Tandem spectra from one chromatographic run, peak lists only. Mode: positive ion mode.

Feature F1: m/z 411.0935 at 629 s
80.948; 346
90.977; 159
113.974; 26
114.075; 24
125.918; 28
158.964; 39
216.922; 193
343.223; 53
411.094; 999

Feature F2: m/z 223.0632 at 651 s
131.092; 179
149.024; 210
223.064; 999

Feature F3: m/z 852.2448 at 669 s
91.058; 693
118.871; 57
149.045; 81
167.055; 138
223.064; 271
225.042; 295
239.095; 51
268.979; 176
281.052; 129
285.009; 600
297.082; 69
299.061; 823
303.020; 121
342.997; 63
355.069; 999
359.027; 646
362.736; 55
371.101; 276
373.081; 150
429.089; 158
591.691; 61
770.754; 64

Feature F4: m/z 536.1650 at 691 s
91.058; 129
149.045; 174
167.055; 230
223.064; 40
225.043; 48
239.095; 76
281.051; 143
283.030; 71
299.062; 999
344.976; 168
359.028; 81
415.036; 112

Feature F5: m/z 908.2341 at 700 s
91.058; 737
149.045; 206
167.055; 220
221.084; 47
223.064; 133
225.043; 228
227.022; 52
239.095; 131
240.095; 40
268.977; 176
281.052; 119
283.031; 82
285.009; 493
299.061; 781
301.060; 52
303.021; 125
324.985; 41
341.018; 75
344.978; 41
355.070; 999
357.067; 74
359.028; 641
361.026; 54
371.101; 171
373.079; 125
429.087; 218
445.119; 46

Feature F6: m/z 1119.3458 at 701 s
79.032; 62
91.058; 600
140.932; 48
149.045; 240
167.055; 396
169.068; 72
171.047; 75
221.085; 164
225.043; 380
225.076; 70
226.044; 71
227.022; 151
239.095; 387
240.096; 103
263.023; 51
268.976; 74
281.051; 181
285.010; 184
285.041; 64
299.062; 999
299.095; 406
300.062; 370
300.098; 176
344.976; 103
345.976; 62
355.071; 330
356.071; 180
359.027; 475
360.030; 276
415.037; 72
429.087; 254
430.088; 94
463.943; 61

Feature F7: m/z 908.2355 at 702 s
91.058; 731
93.037; 41
114.074; 48
149.045; 137
167.055; 233
223.063; 193
225.043; 258
227.022; 70
239.094; 86
268.978; 182
281.050; 136
283.030; 61
285.009; 682
297.083; 40
299.061; 759
303.021; 106
324.987; 55
341.017; 71
342.997; 51
344.975; 41
355.070; 999
357.066; 54
359.028; 681
371.101; 210
373.080; 139
429.088; 258

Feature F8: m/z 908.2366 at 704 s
91.058; 783
114.074; 45
149.045; 164
167.055; 195
223.063; 181
225.043; 246
227.022; 70
239.095; 60
268.978; 211
281.050; 111
283.030; 70
285.009; 647
299.061; 774
303.020; 120
324.987; 49
341.018; 76
342.997; 61
355.070; 999
359.028; 627
371.101; 175
373.081; 122
429.089; 216

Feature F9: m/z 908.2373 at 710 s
91.058; 714
149.045; 147
167.055; 192
223.064; 190
225.043; 232
227.022; 61
268.978; 199
281.051; 110
283.030; 73
285.009; 652
297.082; 44
299.062; 796
303.020; 121
324.986; 49
341.018; 78
342.996; 56
355.070; 999
359.028; 632
371.101; 179
373.080; 119
429.089; 203
445.120; 41

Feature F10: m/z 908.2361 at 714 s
91.058; 595
149.045; 130
167.055; 154
223.063; 164
225.043; 210
227.022; 67
268.978; 154
281.051; 111
283.031; 71
285.009; 487
297.083; 41
299.062; 728
303.020; 117
341.017; 64
342.997; 60
344.975; 47
355.070; 999
359.028; 598
371.101; 222
373.080; 124
429.089; 235
445.120; 41

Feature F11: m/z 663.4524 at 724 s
327.078; 390
383.140; 583
439.203; 769
495.265; 999
551.328; 469
607.390; 252
663.448; 51

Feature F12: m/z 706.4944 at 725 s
327.078; 180
383.140; 401
439.203; 701
495.266; 999
551.328; 442
607.391; 491
663.453; 294

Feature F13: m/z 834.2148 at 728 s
91.058; 685
149.045; 93
167.055; 175
223.063; 285
225.043; 296
227.022; 54
239.094; 80
268.978; 119
281.051; 116
283.031; 59
285.009; 514
285.039; 40
297.082; 59
299.061; 700
300.061; 54
301.060; 43
303.020; 94
341.018; 52
342.995; 58
355.069; 999
357.067; 48
359.028; 591
371.100; 186
373.081; 152
429.089; 200
445.121; 46

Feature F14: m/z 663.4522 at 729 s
327.078; 420
383.140; 584
439.203; 682
495.266; 999
551.328; 574
607.391; 324
663.453; 63

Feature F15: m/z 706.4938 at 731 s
327.078; 180
383.140; 389
439.203; 628
495.266; 999
551.328; 576
607.391; 575
663.453; 313

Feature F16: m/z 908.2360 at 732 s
91.058; 597
149.045; 125
167.056; 148
223.064; 174
225.043; 196
227.023; 48
267.000; 44
268.978; 151
281.051; 117
283.030; 50
285.009; 513
297.083; 45
299.062; 653
303.019; 102
341.019; 57
342.996; 51
355.070; 999
359.028; 599
371.101; 176
373.080; 83
429.088; 218

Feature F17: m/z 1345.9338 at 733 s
328.080; 47
383.140; 117
384.144; 156
385.147; 76
439.203; 293
440.207; 447
441.210; 174
495.266; 617
496.269; 999
496.341; 52
497.273; 553
498.273; 129
551.328; 221
552.332; 499
553.332; 241
554.336; 84
607.394; 192
608.395; 456
609.398; 371
610.398; 102
663.451; 155
664.456; 432
665.460; 461
666.465; 148

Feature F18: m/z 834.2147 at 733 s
91.058; 999
114.074; 62
149.045; 152
167.055; 269
221.084; 64
223.063; 240
225.042; 378
227.022; 114
239.095; 119
266.998; 53
268.978; 252
281.051; 123
283.031; 108
285.009; 708
285.038; 46
297.081; 41
299.061; 905
300.063; 76
301.060; 103
303.021; 115
342.998; 61
344.976; 79
355.070; 920
356.069; 65
357.067; 82
359.028; 708
371.101; 169
373.081; 117
429.089; 179

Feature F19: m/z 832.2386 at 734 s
91.058; 735
149.045; 302
167.055; 410
221.085; 282
225.043; 340
227.022; 69
239.095; 676
251.031; 44
265.016; 41
268.978; 115
281.052; 146
283.031; 104
285.009; 436
299.061; 966
303.020; 49
316.105; 62
324.776; 40
343.001; 57
344.977; 195
355.070; 999
359.029; 321
369.124; 45
373.081; 119
415.036; 92
418.996; 112
429.091; 49
458.247; 43
675.502; 43
782.982; 43

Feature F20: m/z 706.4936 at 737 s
327.078; 145
383.141; 332
439.203; 540
495.266; 999
551.329; 443
607.391; 422
663.454; 193

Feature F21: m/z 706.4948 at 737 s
327.077; 166
383.140; 344
439.203; 591
495.266; 999
551.328; 525
607.391; 494
663.452; 345

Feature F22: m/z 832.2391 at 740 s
91.058; 739
149.045; 239
167.055; 393
221.084; 229
225.043; 289
227.021; 81
239.095; 583
268.978; 114
281.051; 114
283.029; 81
285.009; 450
299.062; 969
303.020; 85
344.976; 148
355.070; 999
359.028; 300
373.080; 130
415.035; 117
418.994; 92
429.088; 88

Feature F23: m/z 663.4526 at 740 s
327.077; 321
383.140; 493
439.203; 636
495.266; 999
551.328; 480
607.391; 240
663.453; 47

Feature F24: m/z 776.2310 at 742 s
91.058; 769
149.045; 202
167.055; 282
223.063; 294
225.043; 325
227.022; 69
239.096; 59
268.978; 167
281.051; 138
283.031; 82
285.009; 634
297.082; 68
299.061; 912
303.020; 89
324.986; 49
341.016; 78
342.998; 66
344.976; 77
355.070; 999
359.028; 586
371.101; 234
373.079; 117
415.039; 52
429.089; 206

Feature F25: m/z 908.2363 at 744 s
91.058; 654
149.045; 128
167.055; 205
223.064; 201
225.043; 246
227.023; 79
239.094; 43
268.978; 193
281.052; 119
285.010; 625
297.084; 55
299.061; 619
303.021; 75
324.987; 40
341.017; 92
355.070; 999
359.028; 593
371.101; 221
373.080; 112
429.089; 218

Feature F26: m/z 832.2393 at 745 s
91.058; 561
149.045; 167
167.055; 315
221.084; 267
225.043; 246
227.022; 43
239.095; 503
268.978; 82
281.051; 102
283.031; 61
285.009; 363
299.062; 851
303.020; 59
342.998; 41
344.977; 145
355.070; 999
359.028; 281
373.080; 144
415.034; 125
418.996; 83
429.090; 86

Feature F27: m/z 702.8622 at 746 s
90.977; 461
158.964; 513
226.951; 999
294.939; 56
362.927; 144

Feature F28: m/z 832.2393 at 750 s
91.058; 662
149.045; 274
167.055; 360
221.084; 250
225.043; 336
227.022; 78
239.095; 630
239.118; 40
268.978; 173
281.050; 130
283.030; 64
285.009; 504
285.039; 41
299.061; 999
303.020; 82
324.987; 44
344.976; 179
355.070; 961
359.028; 305
373.080; 131
415.036; 68
418.995; 110
429.088; 65

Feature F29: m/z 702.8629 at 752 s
90.977; 511
158.964; 548
226.951; 999
294.939; 64
362.928; 127

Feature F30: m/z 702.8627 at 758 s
90.977; 505
158.964; 578
226.951; 999
294.939; 46
362.927; 187

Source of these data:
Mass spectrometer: Q Exactive
Method: C18 reverse phase, Q Exactive
Run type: blank
Study: DOM samples from Aruba 2019
